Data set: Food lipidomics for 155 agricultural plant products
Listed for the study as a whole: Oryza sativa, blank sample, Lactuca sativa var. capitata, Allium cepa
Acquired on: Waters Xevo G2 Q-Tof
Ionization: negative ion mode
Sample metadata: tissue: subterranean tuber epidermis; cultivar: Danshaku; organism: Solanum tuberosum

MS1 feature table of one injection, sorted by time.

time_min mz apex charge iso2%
8.43 255.826 1.6e2 - -
8.45 221.844 2.8e2 - -
8.45 693.475 1.6e2 - -
8.45 136.046 1.6e2 - -
8.45 199.806 1.4e2 - -
8.45 199.811 1.6e2 - -
8.45 231.935 1.3e2 - -
8.45 257.820 1.6e2 - -
8.45 148.056 1.3e2 - -
8.45 115.920 1.3e2 - -
8.46 696.469 1.9e2 - -
8.46 142.885 4.3e2 - -
8.47 243.898 3.1e2 - -
8.47 181.940 1.5e2 - -
8.47 121.039 2.3e2 - -
8.47 137.009 2.0e2 - -
8.48 119.025 1.1e2 - -
8.48 299.198 5.4e2 - -
8.48 195.811 4.5e2 - -
8.50 243.953 1.5e2 - -
8.50 148.053 1.5e2 - -
8.50 318.724 1.2e2 - -
8.50 101.933 1.1e2 - -
8.50 243.901 2.7e2 - -
8.51 669.459 2.5e2 - -
8.52 159.977 2.2e2 - -
8.52 734.445 2.3e2 - -
8.53 694.466 1.5e2 - -
8.54 221.843 2.6e2 - -
8.54 142.881 5.5e2 - -
8.55 695.469 5.3e2 1 -
8.55 197.810 3.2e2 - -
8.55 144.923 1.6e2 - -
8.55 121.031 1.1e2 - -
8.56 146.970 2.3e2 - -
8.56 669.449 2.2e2 - -
8.56 243.901 2.0e2 - -
8.56 318.716 1.9e2 - -
8.56 697.486 1.6e2 - -
8.56 693.443 5.3e2 - -
